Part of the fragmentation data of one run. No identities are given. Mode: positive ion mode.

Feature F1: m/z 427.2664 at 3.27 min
#Peak m/z	Height
141.0878	9.0
143.1055	13.8
169.0807	10.7
207.1353	10.4
216.0853	9.6
219.0541	8.7
229.1563	12.4
233.0762	15.7
351.2179	11.5
389.7423	9.6
411.1541	12.1
425.2081	24.4
425.2348	24.2
427.2681	100.0

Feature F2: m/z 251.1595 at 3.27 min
#Peak m/z	Height
85.0588	8.8
103.0443	10.5
116.9841	7.8
133.0274	6.1
135.0356	7.5
137.0538	9.5
173.0991	7.5
175.0987	12.2
181.9098	9.2
193.0834	7.8
208.1149	10.8
215.0178	6.4
228.0383	9.8
251.1611	100.0

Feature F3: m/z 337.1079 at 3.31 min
#Peak m/z	Height
99.0406	1.6
153.0879	1.6
174.9846	1.6
227.0677	1.6
243.1056	1.5
265.0737	1.6
277.1255	1.7
291.0721	1.6
292.9664	2.2
315.0587	1.6
334.2010	1.6
335.1799	12.5
335.2209	1.6
337.1042	100.0

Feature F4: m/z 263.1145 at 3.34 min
#Peak m/z	Height
123.0333	6.4
143.0512	7.6
164.0386	8.1
175.0069	7.3
177.0919	7.3
186.1330	6.2
200.0962	10.4
202.0838	7.3
221.0533	6.4
246.1155	6.2
254.0552	7.8
261.0744	7.3
261.1107	100.0
263.1173	31.1

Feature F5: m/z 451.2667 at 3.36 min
#Peak m/z	Height
310.1612	8.9
335.1869	10.7
336.1839	16.9
349.1909	10.5
351.1737	9.6
363.2139	9.1
408.4728	9.4
422.6835	11.8
433.2610	9.6
448.3085	13.4
449.1797	11.0
449.2110	35.9
449.2492	38.9
451.2650	100.0

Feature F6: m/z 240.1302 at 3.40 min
#Peak m/z	Height
105.0291	20.9
106.0326	2.3
117.0868	2.1
163.0724	100.0
164.0756	10.5

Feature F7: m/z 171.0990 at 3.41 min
#Peak m/z	Height
85.0620	11.9
97.0954	7.8
99.0403	45.6
101.0176	27.3
107.0876	20.0
109.1033	9.0
111.0379	9.0
117.0681	9.5
119.0299	24.5
125.0957	18.5
131.8764	8.1
135.0730	12.6
165.9923	8.1
171.1003	100.0

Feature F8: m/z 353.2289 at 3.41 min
#Peak m/z	Height
115.0506	7.1
153.0895	8.9
193.1343	7.9
197.0110	7.1
197.0844	6.6
237.1201	9.2
255.0418	7.9
277.2265	6.9
289.1063	6.9
307.0980	7.4
327.1402	9.2
348.0183	7.4
351.2078	33.3
353.2315	100.0

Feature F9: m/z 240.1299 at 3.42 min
#Peak m/z	Height
105.0291	17.6
117.0870	12.4
163.0729	100.0
164.0767	9.1

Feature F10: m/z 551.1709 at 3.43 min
#Peak m/z	Height
215.0205	11.0
295.0851	32.6
313.0526	7.6
313.0962	18.0
314.1006	9.2
331.0616	100.0
332.0654	11.6
333.0621	28.9
515.1978	61.5
516.1983	12.8
549.2734	8.8
549.3140	7.4
549.3845	9.5
551.1759	12.0

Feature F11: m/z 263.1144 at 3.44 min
#Peak m/z	Height
261.1089	100.0
263.1143	27.1

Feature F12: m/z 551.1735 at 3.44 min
#Peak m/z	Height
215.0226	11.0
261.1084	40.2
295.0849	23.7
313.0945	38.7
323.1835	12.4
331.0617	100.0
333.0603	21.7
341.1779	11.3
515.1926	28.6
515.2223	19.4
516.1876	25.1
549.2602	22.0
549.2991	15.6
549.3513	11.0

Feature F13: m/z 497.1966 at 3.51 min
#Peak m/z	Height
173.0918	43.2
175.1003	48.6
185.1216	48.6
225.0807	52.7
261.1044	70.3
377.1534	52.7
387.1818	44.6
395.0045	44.6
437.1789	100.0
438.1782	39.2
469.2119	44.6
475.1451	39.2
494.2508	52.7
495.2657	66.2

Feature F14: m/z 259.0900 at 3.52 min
#Peak m/z	Height
137.1288	3.0
154.0896	1.8
163.1106	3.0
180.0939	4.2
198.0780	4.1
201.0856	3.1
203.0710	3.2
209.1409	2.5
226.0792	2.5
236.9880	3.1
247.0899	2.8
255.0837	3.8
257.0969	2.0
259.0934	100.0

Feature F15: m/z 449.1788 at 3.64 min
#Peak m/z	Height
133.0637	4.4
149.0562	6.0
203.1223	4.6
225.1029	4.0
233.0757	16.2
238.1772	5.8
275.1027	4.1
333.0894	9.7
339.0309	4.4
351.2385	5.0
372.2331	6.0
431.2291	4.6
447.2126	7.6
449.1770	100.0

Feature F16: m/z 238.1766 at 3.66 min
#Peak m/z	Height
149.0303	3.9
163.0739	16.9
164.0794	4.6
178.1126	3.1
183.0897	2.4
191.0665	4.7
220.9789	3.6
238.1799	100.0

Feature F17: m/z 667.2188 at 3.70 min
#Peak m/z	Height
337.1068	34.5
338.1112	25.5
339.0778	21.1
340.0816	10.5
351.2106	7.3
353.1007	100.0
353.2274	12.7
354.0917	8.1
355.1231	9.7
389.1670	7.0
412.2016	5.9
463.2665	7.7
525.1855	6.2
665.4008	7.0

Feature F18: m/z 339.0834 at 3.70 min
#Peak m/z	Height
133.0975	2.3
170.0918	2.1
188.9550	2.1
224.0482	2.9
238.9913	7.5
254.0146	11.9
256.1014	3.3
257.0078	2.1
273.0616	3.6
337.1055	100.0
337.1533	2.7
337.2007	9.0
337.2350	3.7
339.0855	23.9

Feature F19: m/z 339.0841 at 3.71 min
#Peak m/z	Height
254.0100	5.2
272.0219	2.1
337.1042	100.0
337.1969	4.7
339.0869	15.6

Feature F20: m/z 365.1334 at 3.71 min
#Peak m/z	Height
151.0952	3.9
164.0430	4.6
203.0607	5.0
269.0975	4.8
293.1330	7.4
303.7560	5.5
314.9400	3.1
317.8810	4.8
333.1322	3.5
354.2003	4.6
361.2313	4.6
363.1914	8.3
363.2163	15.9
365.1345	100.0

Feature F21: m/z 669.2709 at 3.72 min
#Peak m/z	Height
169.0980	7.6
337.1031	91.7
338.1114	21.3
339.0887	12.3
353.1001	82.9
354.1021	16.3
369.1866	5.1
394.1945	4.6
407.7436	5.7
489.2149	8.4
609.2572	27.3
610.2491	7.0
611.2576	7.1
669.2751	100.0

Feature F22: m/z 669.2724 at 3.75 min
#Peak m/z	Height
228.1278	7.3
319.1953	7.3
335.2265	12.7
337.1046	48.5
353.1035	27.5
354.1141	10.8
367.2061	8.3
392.1211	7.7
546.5436	7.9
609.2522	44.8
622.0289	8.1
664.6097	10.2
667.3632	7.5
669.2734	100.0

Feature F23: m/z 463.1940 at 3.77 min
#Peak m/z	Height
143.0913	6.2
189.1288	4.5
203.0653	4.5
233.0751	5.3
265.1314	6.2
347.1216	5.8
363.2130	6.5
407.3519	4.7
424.1605	5.9
461.1805	5.4
461.2571	8.2
461.2929	11.8
461.3366	5.4
463.1927	100.0

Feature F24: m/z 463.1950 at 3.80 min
#Peak m/z	Height
83.0790	3.2
99.0414	3.4
164.0471	3.3
211.1103	3.0
255.1431	3.2
279.1208	3.4
347.1128	10.3
351.8256	3.3
363.2310	4.6
426.1660	3.1
427.2191	3.4
460.2720	5.7
461.2945	8.5
463.1945	100.0

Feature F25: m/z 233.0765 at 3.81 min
#Peak m/z	Height
99.9793	2.7
152.0787	4.0
173.1301	3.3
193.0521	3.1
193.0989	4.5
196.0603	3.3
213.1180	4.8
215.0272	3.3
230.9342	3.9
233.0775	100.0

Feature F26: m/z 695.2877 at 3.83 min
#Peak m/z	Height
166.0667	7.9
234.0772	8.4
271.1585	7.9
295.1670	8.9
387.2059	7.6
387.9435	8.4
491.3369	7.1
612.7291	7.3
635.2601	14.7
652.2573	7.1
691.4266	7.9
693.3557	14.1
693.3931	12.6
695.2949	100.0

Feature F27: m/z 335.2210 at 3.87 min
#Peak m/z	Height
93.0640	28.9
94.0763	22.2
111.1100	24.4
160.9893	23.3
183.1000	24.4
188.9700	23.3
242.9485	31.1
292.8478	33.3
292.9579	23.3
304.1025	36.7
317.1422	43.3
328.9189	34.5
333.1650	100.0
333.2056	66.7

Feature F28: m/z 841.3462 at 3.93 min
#Peak m/z	Height
171.0773	3.0
238.1620	2.7
284.1272	2.9
313.0998	3.2
356.0905	3.8
399.2213	4.0
500.1701	3.2
601.2620	5.1
643.0307	2.9
661.2900	2.9
721.3119	10.0
781.3259	10.2
782.3510	3.8
841.3422	100.0

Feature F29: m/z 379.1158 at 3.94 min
#Peak m/z	Height
125.0922	5.9
175.0695	4.4
183.0991	3.7
188.0223	4.1
201.1470	4.8
203.0631	4.8
227.9633	4.3
267.0630	6.9
285.0797	5.9
333.0421	3.9
346.1967	3.7
377.1516	4.8
377.2272	6.4
379.1135	100.0

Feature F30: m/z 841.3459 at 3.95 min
#Peak m/z	Height
198.9344	5.0
279.1313	4.6
353.0954	4.7
395.2045	3.8
459.3143	4.2
514.5186	3.8
698.9950	4.1
721.3061	5.5
721.6683	5.4
751.5035	4.1
781.3173	17.7
782.3386	7.7
783.3490	4.2
841.3465	100.0

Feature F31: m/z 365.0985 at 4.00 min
#Peak m/z	Height
106.9826	9.5
172.9372	13.0
172.9632	11.1
180.9864	17.6
203.0832	9.1
210.0626	8.5
237.0537	10.7
247.1634	11.1
271.8967	8.5
334.0292	9.8
359.1427	10.1
363.2124	10.1
363.2537	13.0
365.0958	100.0

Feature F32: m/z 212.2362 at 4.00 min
#Peak m/z	Height
125.9914	6.8
131.9694	7.5
140.1046	6.6
146.9737	9.6
149.0592	26.7
150.9344	7.1
168.9348	6.1
188.0812	9.1
192.9433	3.9
212.2338	100.0

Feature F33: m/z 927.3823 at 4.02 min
#Peak m/z	Height
149.0927	4.1
209.1271	4.0
337.1978	3.5
372.3294	3.7
437.1917	4.2
482.2127	3.7
516.3495	3.8
608.2520	3.5
807.3542	7.7
808.3544	5.3
821.6957	3.8
867.3622	18.6
868.3632	8.5
927.3809	100.0

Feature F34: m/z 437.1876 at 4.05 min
#Peak m/z	Height
133.1019	26.2
180.9867	22.4
243.1810	28.0
262.1451	26.2
287.2327	22.4
353.1356	24.3
357.2203	23.4
369.2004	40.2
371.2053	22.4
394.1552	26.2
402.2834	27.1
413.8777	34.6
435.2482	33.7
435.2759	100.0

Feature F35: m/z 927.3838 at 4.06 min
#Peak m/z	Height
247.1571	4.5
284.1676	4.9
311.1262	6.5
384.2274	4.9
467.2147	4.6
594.1104	4.6
599.2691	4.6
618.4366	5.0
627.2783	5.0
665.4135	4.7
867.3101	6.5
867.3524	10.7
868.3609	8.2
927.3843	100.0

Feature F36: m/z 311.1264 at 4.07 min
#Peak m/z	Height
123.1137	7.4
142.9356	32.8
147.1123	9.2
160.9449	3.9
173.1307	4.4
212.0432	4.7
231.2137	4.7
249.2201	9.3
259.2046	4.8
277.2183	11.2
291.1935	9.3
295.2254	53.9
307.1222	4.0
311.1261	100.0

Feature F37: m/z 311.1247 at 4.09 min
#Peak m/z	Height
125.0978	4.4
139.1091	5.2
142.9325	18.1
151.1094	5.0
179.1007	6.2
179.1408	7.8
277.0600	4.6
277.2277	7.6
286.0602	6.0
291.1977	5.9
293.2159	7.5
295.2355	9.6
309.1559	5.5
311.1285	100.0

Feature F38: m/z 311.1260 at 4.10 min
#Peak m/z	Height
79.0112	5.2
135.1116	4.5
139.0698	4.0
142.9354	25.5
151.1524	4.7
173.1163	4.5
193.1214	6.1
223.1380	7.5
291.1916	4.7
293.2177	4.2
295.2199	11.3
309.1305	5.0
309.2129	5.9
311.1259	100.0

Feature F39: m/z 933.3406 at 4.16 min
#Peak m/z	Height
451.0348	3.4
469.0471	8.6
619.2245	100.0
620.2271	33.3
621.2264	11.3
622.2238	2.6
637.2350	8.7
638.2366	3.1
669.3268	2.7
933.3443	2.2

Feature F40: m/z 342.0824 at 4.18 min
#Peak m/z	Height
105.0294	87.5
106.0334	6.6
149.0566	100.0
150.0585	8.6
200.9817	7.0
212.9824	5.3
238.9976	11.8
265.0114	11.5
281.0304	8.8
283.0262	91.7
284.0291	12.0
285.0284	9.4
340.1145	10.5
342.0820	22.4

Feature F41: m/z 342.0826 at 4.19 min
#Peak m/z	Height
105.0287	90.6
106.0339	12.2
149.0568	93.1
150.0594	15.3
163.0726	3.9
238.9985	13.2
265.0178	13.9
267.0163	4.8
281.0333	4.6
283.0261	100.0
284.0272	11.4
285.0263	6.3
340.1129	13.9
342.0824	19.3

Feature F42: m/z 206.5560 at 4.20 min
#Peak m/z	Height
105.0287	100.0
152.9634	7.1
160.9913	6.4
161.0972	6.4
179.0016	17.3
194.9715	9.2
195.0482	20.3
196.9515	6.4
197.0092	13.9
199.0559	8.8

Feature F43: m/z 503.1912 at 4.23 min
#Peak m/z	Height
95.0813	3.6
105.0298	14.7
106.0372	3.9
149.0569	100.0
149.1828	3.5
150.0584	8.4
193.0833	11.6
293.1004	17.0
337.1252	13.7
337.1604	3.6
338.1297	5.4
415.8152	4.2
453.2097	5.9
501.3159	9.3

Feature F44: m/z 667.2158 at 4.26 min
#Peak m/z	Height
233.0733	3.7
337.1051	100.0
338.1077	21.4
339.1160	3.5
339.2474	3.6
353.0996	10.5
354.1022	2.2

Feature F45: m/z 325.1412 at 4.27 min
#Peak m/z	Height
99.0770	5.5
107.0778	7.1
131.0492	5.3
142.9170	5.3
142.9385	29.1
151.0730	5.7
163.1167	5.7
168.1367	5.7
203.1015	5.5
216.1270	5.7
305.1577	5.5
309.2033	13.0
323.1740	7.1
325.1430	100.0

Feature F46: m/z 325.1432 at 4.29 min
#Peak m/z	Height
135.1127	4.6
142.9361	44.3
145.0872	3.3
172.9312	3.0
185.0210	4.1
189.1121	3.0
215.1159	3.9
221.1178	3.0
225.1541	3.5
252.1270	3.0
281.1461	3.2
283.1442	5.2
309.2213	3.5
325.1418	100.0

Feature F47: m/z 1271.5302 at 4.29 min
#Peak m/z	Height
367.3304	3.1
469.2822	4.6
575.2841	3.1
678.1350	4.1
792.3569	3.1
855.4015	3.3
987.0273	4.8
1069.2791	3.7
1092.4636	5.1
1211.4711	5.1
1211.5112	6.3
1213.0443	3.2
1262.2467	3.4
1271.5305	100.0

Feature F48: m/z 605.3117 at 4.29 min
#Peak m/z	Height
142.9376	12.9
146.0908	6.5
183.1028	5.8
291.1942	15.5
325.1441	100.0
326.1465	14.5
327.1422	13.1
343.1372	6.1
432.2379	7.1
459.2205	7.3
465.2573	6.5
507.2530	7.9
588.1103	7.5
603.3864	7.1

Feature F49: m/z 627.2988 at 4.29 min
#Peak m/z	Height
164.1062	6.8
205.1280	6.2
221.1444	6.2
227.1679	6.8
237.0786	7.1
279.2344	7.9
325.1423	43.2
337.0968	8.1
447.6570	8.1
531.4813	8.1
623.1812	7.0
624.0338	100.0
625.0383	10.8
627.2939	44.0

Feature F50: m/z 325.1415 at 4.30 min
#Peak m/z	Height
142.9365	24.0
147.1230	4.9
175.0895	3.7
217.0710	3.3
229.1250	4.9
240.2603	3.4
269.1483	3.0
279.2063	4.2
287.0592	3.9
295.1458	3.0
323.1413	3.1
323.1848	7.4
323.2389	3.9
325.1443	100.0

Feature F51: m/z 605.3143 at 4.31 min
#Peak m/z	Height
142.9370	12.4
178.0811	9.3
211.1669	8.2
247.2153	9.3
291.1940	13.8
325.1417	100.0
337.1036	47.6
342.9781	9.3
347.1618	9.3
365.1457	9.3
369.2156	9.6
431.3118	10.7
602.3645	9.3
603.3547	25.1

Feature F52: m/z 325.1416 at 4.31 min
#Peak m/z	Height
95.0805	4.4
109.0964	4.0
117.0315	5.9
125.9547	3.3
142.9361	29.0
160.0425	4.9
200.0898	7.2
212.2523	4.7
229.1482	4.2
249.1411	4.4
249.2001	3.8
279.2379	5.4
289.0293	3.5
325.1435	100.0

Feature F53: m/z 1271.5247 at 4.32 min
#Peak m/z	Height
164.1064	4.6
452.2623	4.0
773.2325	4.3
799.3680	4.0
817.3295	5.2
871.4107	4.0
977.9512	4.9
1032.4612	4.3
1091.5516	5.6
1151.4723	5.9
1153.8979	8.2
1211.4867	7.9
1212.5149	5.3
1271.5299	100.0

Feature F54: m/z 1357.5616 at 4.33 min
#Peak m/z	Height
285.1692	3.7
337.0951	6.2
517.2070	3.4
572.2213	3.2
607.8405	3.7
941.4985	5.2
1070.5287	3.9
1297.5203	4.9
1297.5804	6.2
1297.6573	3.4
1298.5398	4.9
1299.5479	5.9
1300.5496	3.7
1357.5676	100.0

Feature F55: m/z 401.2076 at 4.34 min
#Peak m/z	Height
133.0993	7.8
154.9309	15.6
163.0743	25.6
208.9669	12.0
271.0694	9.8
337.1361	45.1
345.1527	10.7
355.1440	100.0
356.1488	8.3
357.1421	13.2
357.1815	12.7
373.1548	32.2
373.1891	10.0
391.1761	21.7

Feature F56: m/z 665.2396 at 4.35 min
#Peak m/z	Height
308.1688	3.8
337.1025	56.1
338.1050	14.0
351.1209	100.0
352.1245	19.7
355.1523	23.0
356.1640	4.7
381.2247	4.0
428.2235	4.2
437.3112	4.0
457.0944	4.8
622.2827	9.7
640.2890	4.1
663.4242	6.5

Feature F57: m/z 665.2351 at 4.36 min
#Peak m/z	Height
209.1366	5.7
292.9099	9.4
337.1035	82.6
338.1119	11.5
351.1206	100.0
351.1797	7.0
352.1218	18.7
355.1549	76.9
357.1579	6.9
371.2085	6.3
477.2865	7.0
549.3469	8.3
663.2444	9.6
663.4086	11.3

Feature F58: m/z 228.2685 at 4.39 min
#Peak m/z	Height
209.1530	3.5
212.6532	5.0
228.2679	100.0

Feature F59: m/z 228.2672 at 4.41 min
#Peak m/z	Height
139.0959	3.4
211.2107	3.6
228.2671	100.0

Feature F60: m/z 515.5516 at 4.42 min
#Peak m/z	Height
258.2789	100.0
259.2798	16.7
515.5535	16.7

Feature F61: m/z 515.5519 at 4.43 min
#Peak m/z	Height
258.2788	100.0
259.2801	20.0
260.2812	2.1
513.3579	2.6
515.5526	16.0

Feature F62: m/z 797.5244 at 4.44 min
#Peak m/z	Height
189.1145	7.3
209.1081	6.4
211.0479	7.1
258.2791	13.5
386.0988	6.9
441.3344	5.8
481.2830	6.0
490.2201	6.2
522.5210	6.4
793.9697	7.5
795.4553	10.9
795.5468	44.3
795.8656	7.1
797.5253	100.0

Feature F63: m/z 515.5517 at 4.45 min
#Peak m/z	Height
258.2783	100.0
259.2795	19.1
260.2906	3.0
513.3582	2.8
515.5497	20.0

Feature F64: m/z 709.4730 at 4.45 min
#Peak m/z	Height
129.0471	2.7
187.1483	2.5
337.1039	6.5
340.2824	2.4
363.7101	2.4
400.1702	2.5
417.1783	2.5
429.0783	2.8
433.2175	2.7
679.9294	2.6
703.2557	2.9
707.3681	2.6
707.4271	5.3
709.4728	100.0

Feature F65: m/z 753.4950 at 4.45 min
#Peak m/z	Height
179.0949	5.4
230.2527	4.6
323.1884	6.0
337.1086	6.2
364.1985	9.8
455.2281	7.1
475.1942	4.6
574.7614	5.7
637.6021	6.5
719.9921	4.6
749.3967	5.7
750.2035	5.2
751.4301	6.6
753.5015	100.0

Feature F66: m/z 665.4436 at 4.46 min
#Peak m/z	Height
323.1507	4.2
337.0989	4.5
365.1310	12.9
365.1879	4.0
366.1301	4.0
367.1570	3.7
367.2408	4.2
530.7703	3.6
553.2104	3.6
610.5700	3.3
638.8753	3.7
661.6855	3.3
663.3746	4.3
665.4436	100.0

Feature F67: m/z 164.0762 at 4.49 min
#Peak m/z	Height
105.0286	100.0
106.0365	3.2
135.0455	2.9
164.0755	56.8

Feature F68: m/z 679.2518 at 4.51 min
#Peak m/z	Height
163.0892	2.1
335.2164	6.6
337.1035	100.0
338.1060	20.8
339.1032	3.3
365.1349	60.7
366.1388	14.7
677.3817	2.3

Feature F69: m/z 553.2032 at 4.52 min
#Peak m/z	Height
133.0838	2.3
149.0570	15.3
150.0631	1.5
163.0766	1.6
193.0819	7.5
254.1421	1.3
290.1715	1.6
333.0938	4.6
537.3527	1.3
550.3185	3.5
551.3221	8.3
551.5758	1.8
551.6519	2.2
553.2038	100.0

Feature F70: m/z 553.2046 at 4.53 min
#Peak m/z	Height
149.0534	1.6
193.0833	1.8
272.2607	1.6
333.0923	6.0
334.1055	1.5
388.3088	3.6
407.2028	1.5
431.1675	3.0
550.3259	1.5
551.0156	1.5
551.3232	11.1
551.5798	2.2
551.6570	6.5
553.2053	100.0

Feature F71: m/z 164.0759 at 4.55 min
#Peak m/z	Height
105.0290	100.0
106.0320	6.9
164.0763	38.6

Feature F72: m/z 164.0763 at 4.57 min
#Peak m/z	Height
105.0288	100.0
106.0321	11.9
164.0762	48.6

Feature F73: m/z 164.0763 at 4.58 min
#Peak m/z	Height
105.0290	100.0
106.0329	10.7
164.0759	48.6

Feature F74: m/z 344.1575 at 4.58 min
#Peak m/z	Height
105.0290	13.2
163.0727	100.0
164.0762	10.4

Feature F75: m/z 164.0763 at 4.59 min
#Peak m/z	Height
105.0292	100.0
106.0322	13.6
164.0760	40.0

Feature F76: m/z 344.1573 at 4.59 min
#Peak m/z	Height
105.0289	12.7
163.0729	100.0
164.0765	10.7

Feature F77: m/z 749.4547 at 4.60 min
#Peak m/z	Height
89.0547	3.5
133.0813	6.4
155.0970	1.8
175.0940	2.4
177.1108	6.9
199.1235	2.9
221.1383	3.6
265.1672	2.9
291.2344	3.3
716.4430	2.0
746.4408	4.2
746.9688	15.0
747.4703	13.7
749.4481	100.0

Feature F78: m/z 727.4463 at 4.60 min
#Peak m/z	Height
87.0390	22.2
89.0537	44.7
133.0821	71.5
155.0957	21.6
165.0890	19.5
177.1094	80.5
199.1228	26.3
221.1386	26.8
247.2007	21.1
265.1679	24.1
291.2317	33.6
724.4346	28.9
724.9518	100.0
725.4580	82.8

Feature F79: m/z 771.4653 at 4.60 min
#Peak m/z	Height
133.0835	5.3
177.1097	4.2
199.1233	1.5
221.1345	3.6
243.1541	1.8
265.1655	1.6
289.1872	1.5
291.2303	2.9
738.9487	1.8
739.4597	1.9
768.4392	1.7
768.9854	13.5
769.4827	11.4
771.4611	100.0

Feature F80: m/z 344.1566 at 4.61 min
#Peak m/z	Height
105.0288	13.8
163.0727	100.0
164.0759	10.0

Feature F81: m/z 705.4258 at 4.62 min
#Peak m/z	Height
365.1360	100.0
366.1391	20.6
702.9415	2.3
705.4221	18.8

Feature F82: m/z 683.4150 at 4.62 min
#Peak m/z	Height
89.0545	3.1
131.0636	2.0
133.0830	5.1
177.1098	3.3
221.1374	2.9
247.2044	3.4
265.1671	2.2
291.2298	3.5
365.1357	4.0
366.1398	2.4
680.3991	2.8
680.9289	8.0
681.4270	6.3
683.4083	100.0

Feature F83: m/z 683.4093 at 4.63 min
#Peak m/z	Height
89.0535	2.1
133.0821	4.1
177.1119	3.4
221.1374	1.3
243.1545	1.4
247.2046	2.0
291.2332	1.3
338.1073	1.7
365.1361	4.2
366.1379	2.9
680.4031	2.6
680.9293	6.0
681.4343	7.1
683.4086	100.0

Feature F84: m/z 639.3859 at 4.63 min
#Peak m/z	Height
89.0549	2.6
127.1467	1.2
133.0823	4.0
155.0957	1.5
165.0843	1.0
177.1110	3.7
199.1241	1.7
221.1361	1.6
243.1513	1.5
291.2321	2.3
636.3764	2.1
636.9037	5.3
637.4048	3.0
639.3823	100.0

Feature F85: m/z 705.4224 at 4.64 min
#Peak m/z	Height
89.0554	1.6
133.0828	4.9
165.0865	1.4
177.1104	2.5
221.1387	1.5
243.1515	1.7
291.2335	2.4
365.1360	59.8
366.1403	10.8
694.4158	1.4
702.4122	2.0
702.9393	6.1
703.4439	5.4
705.4222	100.0

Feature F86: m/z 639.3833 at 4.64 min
#Peak m/z	Height
89.0543	1.8
131.0670	1.1
133.0820	3.6
155.0958	1.1
177.1097	3.3
188.1021	1.3
221.1352	1.8
291.2298	1.8
339.1554	1.2
628.3934	1.4
636.3699	1.7
636.9046	7.2
637.4033	4.8
639.3832	100.0

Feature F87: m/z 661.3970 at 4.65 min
#Peak m/z	Height
89.0555	2.8
133.0819	4.6
155.0960	1.3
177.1103	3.3
199.1225	1.1
247.2064	1.4
265.1614	1.6
291.2336	1.9
365.1400	1.8
650.4009	1.7
658.3959	1.3
658.9190	6.3
659.4167	4.9
661.3945	100.0

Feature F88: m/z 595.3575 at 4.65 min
#Peak m/z	Height
89.0551	2.0
133.0824	3.0
144.0741	1.4
177.1100	3.9
199.1251	1.3
221.1382	2.0
232.1266	1.4
247.2052	2.0
291.2289	1.8
584.8698	1.3
592.3529	3.2
592.8734	4.5
593.3771	3.5
595.3558	100.0

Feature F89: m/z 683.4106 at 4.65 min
#Peak m/z	Height
133.0824	5.2
177.1112	5.4
188.1026	2.9
221.1390	3.1
291.2265	2.6
338.1076	2.7
365.1375	4.5
366.1438	2.4
679.4547	2.1
680.4036	1.8
680.4671	5.4
680.9319	8.4
681.4358	8.3
683.4080	100.0

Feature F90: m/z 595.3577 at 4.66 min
#Peak m/z	Height
89.0544	2.7
127.1424	1.1
133.0842	4.4
165.0882	1.1
177.1093	3.8
221.1352	1.4
247.2057	1.1
291.2285	1.7
562.3505	1.1
592.3500	2.5
592.4137	3.0
592.8750	5.8
593.3784	5.5
595.3563	100.0

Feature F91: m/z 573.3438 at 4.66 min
#Peak m/z	Height
89.0559	1.9
133.0827	2.9
165.0881	1.6
166.0854	1.2
177.1073	1.4
221.1382	2.1
247.2066	1.3
562.3524	2.4
570.3362	2.8
570.6728	2.7
570.8470	3.4
570.9990	2.0
571.3463	2.8
573.3432	100.0

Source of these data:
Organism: Homo sapiens
Mass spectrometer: maXis
Sample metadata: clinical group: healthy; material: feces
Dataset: DrugMetabolism
MassIVE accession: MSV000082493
